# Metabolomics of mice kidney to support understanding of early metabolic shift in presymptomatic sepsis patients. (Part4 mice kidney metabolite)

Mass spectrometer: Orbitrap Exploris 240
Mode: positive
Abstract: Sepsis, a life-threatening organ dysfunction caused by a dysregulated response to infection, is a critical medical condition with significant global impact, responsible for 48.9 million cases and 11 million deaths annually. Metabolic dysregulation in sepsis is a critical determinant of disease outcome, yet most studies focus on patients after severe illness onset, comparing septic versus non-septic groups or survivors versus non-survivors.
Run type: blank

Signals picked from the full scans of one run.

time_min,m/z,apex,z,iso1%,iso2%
12.64,297.242,6.5e4,-,-,-
12.64,361.222,6.5e4,-,-,-
12.64,267.158,5.6e4,-,-,-
12.64,555.354,5.4e4,-,-,-
12.65,609.381,9.1e4,-,-,-
12.65,546.489,8.7e4,-,-,-
12.65,385.136,8.3e4,-,-,-
12.65,103.050,6.6e4,-,-,-
12.65,348.275,6.5e4,-,-,-
12.65,220.935,6.4e4,-,-,-
12.66,127.112,7.9e4,-,-,-
12.66,190.988,6.4e4,-,-,-
12.66,187.096,5.8e4,-,-,-
12.67,672.526,2.0e5,-,-,-
12.67,521.829,7.7e4,-,-,-
12.67,279.232,7.5e4,-,-,-
12.67,631.392,7.5e4,-,-,-
12.67,551.345,6.2e4,-,-,-
12.67,230.183,5.8e4,-,-,-
12.68,294.866,5.5e4,-,-,-
12.68,446.802,5.4e4,-,-,-
12.68,218.211,5.3e4,-,-,-
12.69,557.348,8.6e4,-,-,-
12.69,89.964,7.2e4,-,-,-
12.69,448.350,6.9e4,-,-,-
12.69,225.185,5.4e4,-,-,-
12.69,192.008,5.4e4,-,-,-
12.71,628.500,3.3e5,1,31,-
12.71,278.246,6.8e4,-,-,-
12.71,343.296,6.7e4,-,-,-
12.71,207.159,6.2e4,-,-,-
12.71,144.102,5.3e4,-,-,-
12.72,573.359,7.2e4,-,-,-
12.72,136.990,7.1e4,-,-,-
12.72,282.204,6.3e4,-,-,-
12.72,422.348,5.8e4,-,-,-
12.73,285.298,8.4e4,-,-,-
12.73,103.050,6.1e4,-,-,-
12.73,268.227,5.6e4,-,-,-
12.74,209.190,6.8e4,-,-,-
12.74,684.297,6.5e4,-,-,-
12.74,299.162,6.0e4,-,-,-
12.75,135.102,7.3e4,-,-,-
12.75,331.889,6.9e4,-,-,-
12.75,153.127,6.6e4,-,-,-
12.75,670.233,5.7e4,-,-,-
12.76,584.473,3.9e5,1,38,-
12.76,313.178,7.3e4,-,-,-
12.76,315.134,6.9e4,-,-,-
12.76,158.118,6.6e4,-,-,-
12.76,431.778,6.3e4,-,-,-
12.76,193.159,5.8e4,-,-,-
12.77,483.816,9.0e4,-,-,-
12.77,299.014,8.4e4,-,-,-
12.77,243.195,7.5e4,-,-,-
12.77,380.337,7.3e4,-,-,-
12.77,614.572,6.9e4,-,-,-
12.77,129.048,5.3e4,-,-,-
12.77,225.111,5.2e4,-,-,-
12.78,285.221,1.1e5,-,-,-
12.78,579.362,8.2e4,-,-,-
12.78,207.174,6.2e4,-,-,-
12.78,528.768,5.4e4,-,-,-
12.78,200.164,5.2e4,-,-,-
12.79,357.311,1.1e5,-,-,-
12.79,287.149,7.7e4,-,-,-
12.80,540.447,4.4e5,1,33,-
12.80,511.327,6.4e4,-,-,-
12.80,614.484,6.3e4,-,-,-
12.80,489.315,5.2e4,-,-,-
12.80,246.243,4.8e4,-,-,-
12.81,469.329,7.5e4,-,-,-
12.83,230.183,5.8e4,-,-,-
12.83,326.147,5.6e4,-,-,-
12.83,393.297,4.7e4,-,-,-
12.84,282.204,6.5e4,-,-,-
12.84,190.988,6.4e4,-,-,-
12.84,197.117,6.3e4,-,-,-
12.85,144.066,7.8e4,-,-,-
12.85,309.241,7.4e4,-,-,-
12.85,359.243,7.4e4,-,-,-
12.85,327.078,7.2e4,-,-,-
12.85,287.269,7.2e4,-,-,-
12.85,440.869,7.1e4,-,-,-
12.85,625.588,6.6e4,-,-,-
12.85,308.280,5.2e4,-,-,-
12.86,496.421,4.6e5,1,32,-
12.86,109.065,8.3e4,-,-,-
12.86,587.868,8.0e4,-,-,-
12.86,143.070,7.4e4,-,-,-
12.86,245.051,5.5e4,-,-,-
12.86,313.310,4.6e4,-,-,-
12.87,445.120,8.6e4,-,-,-
12.88,99.080,1.0e5,-,-,-
12.88,193.122,8.7e4,-,-,-
12.89,806.570,4.8e5,-,-,-
12.89,521.829,8.0e4,-,-,-
12.89,213.185,7.6e4,-,-,-
12.89,632.277,6.9e4,-,-,-
12.89,760.463,6.9e4,-,-,-
